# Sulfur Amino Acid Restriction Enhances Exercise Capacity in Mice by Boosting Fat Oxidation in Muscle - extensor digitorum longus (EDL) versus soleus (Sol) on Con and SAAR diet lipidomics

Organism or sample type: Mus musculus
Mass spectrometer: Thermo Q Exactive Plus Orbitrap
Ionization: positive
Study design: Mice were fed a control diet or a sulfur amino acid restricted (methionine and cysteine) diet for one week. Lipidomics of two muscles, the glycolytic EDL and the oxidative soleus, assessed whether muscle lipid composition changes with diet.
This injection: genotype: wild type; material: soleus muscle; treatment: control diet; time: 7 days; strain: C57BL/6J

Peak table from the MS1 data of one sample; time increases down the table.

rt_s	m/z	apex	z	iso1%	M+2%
871	536.466	2.8e6	1	37	-
871	563.575	1.7e6	1	41	8
871	814.570	9.9e5	-	-	-
871	552.404	9.5e5	-	-	-
871	607.507	8.0e5	1	54	-
871	667.612	5.9e5	-	-	-
871	732.589	5.4e5	1	56	-
871	444.419	5.1e5	-	-	-
871	425.377	4.8e5	-	-	-
871	749.183	4.7e5	1	47	-
871	884.615	4.6e5	1	70	-
871	747.880	4.3e5	-	-	-
871	865.641	4.2e5	-	-	-
871	717.613	4.0e5	1	51	-
871	665.595	3.8e5	1	65	-
871	437.434	3.6e5	-	-	-
873	804.589	2.4e6	1	57	16
873	665.654	2.2e6	1	48	12
873	531.407	2.0e6	1	42	-
873	440.349	1.9e6	1	33	-
873	641.302	1.6e6	1	25	-
873	754.537	1.6e6	1	58	-
873	396.383	1.2e6	1	26	-
873	657.592	1.1e6	-	-	-
873	730.538	1.1e6	1	44	25
873	713.654	1.0e6	1	47	-
873	580.492	8.3e5	1	32	-
873	658.595	8.3e5	1	14	-
873	358.200	7.9e5	1	29	-
873	723.600	7.1e5	1	55	-
873	451.450	6.9e5	1	30	-
873	404.315	6.4e5	-	-	-
873	364.260	6.0e5	-	-	-
873	517.472	5.9e5	-	-	-
873	788.722	5.8e5	1	57	-
873	597.935	5.5e5	-	-	-
873	746.570	5.2e5	1	45	-
873	445.367	4.8e5	-	-	-
873	776.615	4.8e5	-	-	-
873	866.566	4.7e5	-	-	-
873	663.452	4.7e5	1	61	-
873	668.616	4.7e5	-	-	-
873	266.283	4.6e5	-	-	-
873	936.748	4.5e5	-	-	-
873	505.472	4.5e5	-	-	-
873	478.315	4.4e5	-	-	-
873	463.425	3.8e5	-	-	-
873	729.650	3.7e5	1	56	-
873	840.585	3.6e5	1	44	-
874	770.605	2.4e6	1	48	18
874	698.263	1.3e6	1	27	-
874	683.607	8.2e5	1	40	-
874	537.878	6.9e5	1	23	-
874	385.273	6.3e5	-	-	-
874	702.649	5.4e5	1	48	-
874	772.726	5.3e5	1	41	-
874	279.158	5.1e5	-	-	-
874	952.743	3.8e5	-	-	-
874	962.764	3.6e5	-	-	-
876	798.599	2.7e6	1	36	13
876	769.557	9.1e5	-	-	-
876	746.510	4.6e5	-	-	-
877	538.519	9.4e5	1	38	-
877	804.552	8.2e5	1	64	-
877	520.508	6.9e5	1	35	-
877	872.556	5.3e5	-	-	-
878	833.835	2.6e6	1	52	-
878	951.713	5.5e5	1	76	-
878	892.653	5.3e5	1	75	-
878	845.586	4.9e5	2	154	-
880	835.374	2.8e6	1	53	18
880	834.876	5.2e5	1	67	-
880	836.913	3.5e5	1	65	-
881	835.363	2.2e6	1	68	23
881	833.822	1.9e6	1	71	17
881	836.363	1.2e6	-	-	-
884	839.610	7.4e5	-	-	-
884	785.900	6.6e5	1	51	-
884	809.868	4.0e5	-	-	-
887	809.651	9.4e5	-	-	-
887	647.457	5.5e5	1	46	-
887	778.566	5.2e5	-	-	-
888	832.583	2.1e6	-	-	-
888	787.299	5.0e5	1	58	-
888	811.334	5.0e5	1	57	-
888	822.095	3.8e5	-	-	-
888	785.888	3.5e5	-	-	-
889	445.367	1.2e6	1	29	-
889	863.623	4.4e5	-	-	-
891	806.605	5.8e5	1	63	-
891	842.567	4.9e5	1	82	-
891	829.679	4.1e5	-	-	-
892	814.534	3.2e6	-	-	-
892	820.584	2.1e6	1	49	-
892	556.493	1.3e6	1	37	-
892	772.585	8.7e5	1	50	-
892	606.508	7.3e5	1	41	-
892	978.759	4.9e5	1	61	-
892	580.602	4.1e5	-	-	-
892	816.539	3.8e5	-	-	-
892	652.516	3.5e5	1	56	30
894	791.837	8.9e5	1	41	-
895	909.668	9.7e5	1	53	16
895	793.262	8.8e5	1	51	16
895	495.404	8.1e5	1	42	-
895	865.641	7.5e5	1	36	-
895	610.183	7.1e5	1	51	28
895	797.649	6.1e5	-	-	-
896	793.273	8.5e5	1	49	16
896	624.417	7.7e5	1	35	-
896	791.847	7.4e5	1	49	9
896	879.657	6.3e5	1	70	-
896	439.250	5.1e5	-	-	-
896	893.673	3.7e5	-	-	-
896	708.510	3.5e5	1	53	-
898	820.619	2.8e6	-	-	-
898	934.733	1.6e6	1	60	-
898	651.511	6.1e5	-	-	-
898	694.495	5.7e5	1	43	-
899	762.543	2.6e6	1	54	11
899	627.534	6.8e5	1	58	-
899	625.576	5.9e5	1	32	-
901	676.527	7.1e5	1	42	-
901	651.497	4.6e5	-	-	-
901	603.534	4.3e5	1	40	-
901	545.456	3.6e5	-	-	-
902	540.462	1.6e6	1	38	-
902	815.537	1.6e6	-	-	-
902	779.578	4.6e5	1	28	-
903	790.536	9.3e5	1	47	-
903	738.543	6.6e5	1	56	-
903	311.257	5.9e5	-	-	-
903	465.466	4.5e5	-	-	-
903	773.632	4.4e5	-	-	-
903	823.603	4.2e5	-	-	-
903	918.738	4.1e5	1	91	-
903	754.618	3.5e5	1	49	-
905	960.749	3.1e6	1	62	-
905	910.733	7.2e5	1	51	19
905	732.553	4.6e5	1	49	-
905	630.508	4.2e5	1	42	-
906	774.317	2.3e6	1	36	-
906	647.458	1.1e6	1	39	-
906	791.345	3.7e5	-	-	-
907	632.524	2.6e6	1	39	11
907	784.583	1.2e6	1	50	-
907	870.596	7.3e5	1	60	27
907	479.409	6.3e5	1	30	-
907	822.599	5.2e5	-	-	-
907	285.242	4.7e5	-	-	-
907	964.908	3.6e5	-	-	-
907	894.668	3.5e5	1	49	-
907	835.850	3.4e5	-	-	-
909	858.596	2.8e6	1	51	12
909	704.558	2.2e6	1	56	16
909	770.604	2.1e6	1	46	-
909	764.559	1.1e6	1	57	-
909	724.524	4.9e5	1	45	-
909	734.606	4.3e5	1	47	-
910	547.345	2.0e6	1	30	9
910	580.493	6.3e5	1	40	-
912	754.563	1.1e6	-	-	-
912	659.477	8.1e5	1	52	-
912	650.571	5.5e5	1	55	-
913	761.652	1.8e6	1	49	14
913	789.325	7.6e5	1	46	-
913	787.901	4.2e5	-	-	-
913	799.603	4.0e5	2	93	-
914	445.367	1.1e6	1	31	-
914	884.612	7.7e5	1	47	-
914	826.572	4.4e5	1	56	-
916	754.575	2.4e6	1	49	13
916	656.524	7.1e5	1	46	-
917	833.650	6.7e5	1	47	-
917	828.550	6.4e5	1	46	-
917	846.667	6.1e5	1	45	-
917	787.916	5.0e5	1	47	-
917	536.467	3.5e5	-	-	-
919	805.677	1.1e6	1	45	14
919	756.634	9.4e5	1	42	-
919	944.754	7.2e5	1	65	-
919	692.691	6.4e5	1	35	-
920	851.634	1.6e6	-	-	-
920	816.550	1.1e6	1	50	-
920	759.572	9.6e5	-	-	-
920	717.613	5.6e5	-	-	-
920	760.621	3.6e5	1	48	-
921	798.539	2.3e6	1	51	13
921	591.498	1.2e6	1	46	-
921	311.257	1.0e6	1	17	-
921	447.382	7.8e5	1	31	-
921	603.607	6.0e5	1	35	-
921	653.549	4.0e5	1	59	-
923	782.569	3.0e6	1	47	-
923	647.421	1.7e6	1	52	10
923	573.487	1.4e6	1	45	-
923	860.613	1.1e6	1	59	-
923	405.372	1.1e6	1	32	-
923	605.622	1.0e6	1	45	-
923	742.610	9.3e5	1	46	-
